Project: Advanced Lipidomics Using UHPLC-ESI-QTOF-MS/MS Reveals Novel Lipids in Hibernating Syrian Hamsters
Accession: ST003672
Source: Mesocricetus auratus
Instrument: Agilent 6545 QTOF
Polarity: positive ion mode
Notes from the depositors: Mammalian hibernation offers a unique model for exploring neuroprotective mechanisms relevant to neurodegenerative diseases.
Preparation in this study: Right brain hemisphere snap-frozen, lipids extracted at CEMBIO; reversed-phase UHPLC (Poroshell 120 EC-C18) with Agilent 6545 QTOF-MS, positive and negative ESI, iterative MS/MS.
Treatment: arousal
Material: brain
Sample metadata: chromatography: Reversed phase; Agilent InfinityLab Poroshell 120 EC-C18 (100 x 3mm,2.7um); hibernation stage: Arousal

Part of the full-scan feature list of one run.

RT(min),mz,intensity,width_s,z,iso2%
12.16,858.698,1.0e3,4,-,-
12.16,881.751,7.7e2,10,-,-
12.18,326.378,4.2e3,424,-,-
12.18,822.680,3.7e3,4,-,-
12.18,605.549,3.7e3,5,-,-
12.18,826.674,2.9e3,4,-,-
12.18,681.613,1.2e3,13,-,-
12.18,169.966,1.1e3,88,-,-
12.18,876.265,9.9e2,9,-,-
12.19,671.558,3.1e3,5,-,-
12.19,551.541,2.6e3,17,1,-
12.19,599.575,1.9e3,5,-,-
12.19,631.566,1.7e3,11,-,-
12.19,687.536,1.6e3,4,-,-
12.19,657.610,1.1e3,7,-,-
12.19,642.582,1.1e3,7,-,-
12.19,616.585,1.1e3,7,-,-
12.19,723.662,9.1e2,8,-,-
12.21,622.613,3.8e3,3,-,-
12.21,603.532,3.8e3,5,1,-
12.21,644.596,3.2e3,4,-,-
12.21,688.520,1.5e3,192,-,-
12.21,646.599,8.5e2,14,-,-
12.21,583.563,7.6e2,13,-,-
12.23,629.548,3.4e3,5,-,-
12.23,878.705,2.6e3,5,1,-
12.23,856.722,1.5e3,4,-,-
12.23,846.621,1.3e3,42,-,-
12.23,607.571,1.2e3,18,-,-
12.23,782.681,1.1e3,23,-,-
12.23,398.233,1.1e3,141,-,-
12.23,632.577,1.0e3,8,-,-
12.23,443.344,1.0e3,195,-,-
12.23,403.233,9.4e2,114,-,-
12.24,790.676,4.0e3,4,1,-
12.24,697.610,3.5e3,12,1,-
12.24,868.665,3.5e3,7,-,-
12.24,821.647,3.4e3,4,-,-
12.24,857.719,2.5e3,5,-,-
12.24,656.583,2.3e3,10,1,-
12.24,776.652,2.3e3,7,1,-
12.24,411.382,1.1e3,5,-,-
12.24,665.620,9.8e2,20,-,-
12.24,444.309,8.9e2,50,-,-
12.24,760.582,8.6e2,74,-,-
12.24,210.196,7.5e2,37,-,-
12.24,909.257,6.5e2,6,-,-
12.26,772.622,3.2e3,6,1,-
12.26,798.640,2.7e3,5,-,-
12.26,842.711,2.3e3,5,-,-
12.26,824.712,2.2e3,25,-,-
12.26,841.717,1.8e3,9,-,-
12.26,653.637,1.5e3,4,1,-
12.26,190.125,8.1e2,6,-,-
12.26,818.591,6.3e2,11,-,-
12.28,607.612,1.3e3,26,-,-
12.28,167.964,1.1e3,64,-,-
12.28,226.991,8.5e2,17,-,-
12.28,781.702,8.1e2,25,-,-
12.29,163.968,3.0e3,75,-,-
12.29,569.433,8.1e2,11,-,-
12.29,723.623,6.8e2,8,-,-
12.31,818.662,2.3e3,6,1,-
12.31,672.626,2.3e3,4,-,-
12.31,590.535,1.7e3,22,-,-
12.31,866.660,1.6e3,6,-,-
12.31,568.560,1.6e3,15,-,-
12.31,928.747,1.3e3,7,-,-
12.31,566.566,1.1e3,27,-,-
12.31,892.675,1.0e3,5,-,-
12.31,725.658,9.7e2,5,-,-
12.31,895.769,8.4e2,16,-,-
12.31,279.159,8.4e2,5,-,-
12.31,679.636,8.1e2,22,-,-
12.31,361.222,6.5e2,12,-,-
12.33,650.644,4.0e3,4,-,-
12.33,674.610,3.0e3,6,1,-
12.33,682.681,2.8e3,4,-,-
12.33,679.563,1.9e3,5,-,-
12.33,695.537,1.6e3,5,-,-
12.33,902.732,1.6e3,7,1,-
12.33,991.936,1.3e3,28,1,-
12.33,872.636,8.9e2,9,-,-
12.33,943.719,7.3e2,8,-,-
12.34,752.717,1.7e3,7,-,-
12.34,684.626,1.3e3,4,-,-
12.34,625.612,1.2e3,16,-,-
12.34,212.201,5.7e2,5,-,-
12.36,726.706,2.3e3,5,-,-
12.36,658.608,1.5e3,4,-,-
12.36,636.635,1.4e3,10,-,-
12.36,1473.973,1.0e3,4,-,-
12.36,613.584,9.8e2,8,-,-
12.36,148.097,8.3e2,61,-,-
12.36,717.651,6.4e2,6,-,-
12.36,642.511,6.0e2,6,-,-
12.38,837.729,2.9e3,22,-,-
12.38,128.126,1.4e3,8,-,-
12.38,671.628,1.4e3,4,-,-
12.38,892.831,9.7e2,4,1,-
12.38,755.652,8.5e2,11,-,-
12.38,698.660,8.2e2,5,-,-
12.38,795.713,7.9e2,10,-,-
12.38,635.604,7.2e2,13,-,-
12.38,835.716,7.2e2,7,-,-
12.38,789.637,6.0e2,6,-,-
12.38,269.999,5.9e2,15,-,-
12.39,812.653,3.2e3,5,1,-
12.39,808.619,2.8e3,5,1,-
12.39,481.461,2.2e3,4,-,-
12.39,635.500,2.2e3,6,-,-
12.39,878.704,1.7e3,4,-,-
12.39,830.601,1.7e3,4,-,-
12.39,839.738,1.2e3,11,-,-
12.39,834.632,1.1e3,6,-,-
12.39,938.744,1.0e3,4,-,-
12.39,732.546,9.1e2,320,-,-
12.39,430.293,7.2e2,8,-,-
12.41,994.329,1.7e3,5,1,83
12.41,165.965,1.5e3,85,-,-
12.41,1035.355,1.5e3,5,1,-
12.41,818.714,1.4e3,10,-,-
12.41,1472.961,1.2e3,4,-,-
12.41,623.503,1.2e3,6,-,-
12.43,823.714,2.4e3,30,-,-
12.43,655.564,2.3e3,4,-,-
12.43,671.537,2.3e3,4,-,-
12.43,853.738,1.6e3,16,1,-
12.43,957.734,1.4e3,14,1,-
12.43,810.715,1.3e3,22,-,-
12.43,840.722,1.1e3,38,-,-
12.43,650.610,1.1e3,6,-,-
12.43,842.696,9.9e2,12,-,-
12.43,129.110,8.5e2,30,-,-
12.43,695.632,7.0e2,11,-,-
12.43,872.637,6.5e2,10,-,-
12.43,309.228,5.9e2,15,-,-
12.44,647.558,3.1e3,4,1,-
12.44,663.532,1.9e3,4,-,-
12.44,633.581,1.1e3,6,-,-
12.44,1497.972,1.0e3,18,-,-
12.44,841.702,1.0e3,7,-,-
12.44,621.627,1.0e3,27,-,-
12.46,673.573,3.3e3,4,1,-
12.46,838.734,2.0e3,27,-,-
12.46,689.547,1.9e3,4,-,-
12.46,711.625,1.1e3,19,-,-
12.46,580.576,8.7e2,26,-,-
12.46,694.640,8.7e2,7,-,-
12.47,432.280,2.8e3,417,-,-
12.47,811.711,1.0e3,18,-,-
12.47,1475.989,9.0e2,18,1,-
12.47,767.433,7.5e2,6,-,-
12.47,923.803,6.5e2,10,-,-
12.47,671.619,5.9e2,11,-,-
12.47,972.756,5.5e2,9,-,-
12.49,734.713,1.7e3,4,-,-
12.49,746.562,1.1e3,73,-,-
12.49,858.695,1.1e3,7,-,-
12.49,652.411,6.9e2,19,-,-
12.49,659.595,6.7e2,5,-,-
12.49,318.278,5.7e2,8,-,-
12.51,851.745,3.7e3,27,-,-
12.51,650.644,2.0e3,4,-,-
12.51,657.580,2.0e3,6,1,-
12.51,672.626,1.9e3,5,-,-
12.51,740.721,1.4e3,7,-,-
12.51,226.989,1.3e3,9,-,-
12.51,649.517,8.9e2,6,-,-
12.51,693.651,8.8e2,10,-,-
12.51,771.645,8.7e2,10,-,-
12.51,461.287,7.1e2,14,-,-
12.51,734.663,7.0e2,4,-,-
12.51,631.563,6.8e2,4,-,-
12.51,802.667,6.0e2,5,-,-
12.51,137.108,5.5e2,9,-,-
12.51,465.333,5.4e2,8,-,-
12.52,937.739,3.8e3,5,1,-
12.52,725.640,3.4e3,7,1,17
12.52,684.614,2.4e3,7,1,-
12.52,1109.374,2.3e3,5,1,95
12.52,1069.350,1.5e3,5,1,73
12.52,1068.348,1.2e3,6,-,-
12.52,1523.990,1.1e3,4,-,-
12.52,627.603,1.0e3,6,-,-
12.52,1502.005,8.7e2,6,-,-
12.52,132.139,8.5e2,10,-,-
12.52,633.543,7.5e2,6,-,-
12.52,319.284,7.2e2,55,-,-
12.52,621.521,7.1e2,10,-,-
12.52,409.372,7.0e2,25,-,-
12.52,116.107,6.2e2,10,-,-
12.52,519.003,6.2e2,9,-,-
12.52,228.196,6.0e2,9,-,-
12.52,333.300,5.6e2,17,-,-
12.54,825.731,9.9e2,21,-,-
12.54,465.388,8.8e2,77,-,-
12.54,971.751,8.8e2,16,-,-
12.54,225.134,7.7e2,10,-,-
12.54,599.572,7.3e2,11,-,-
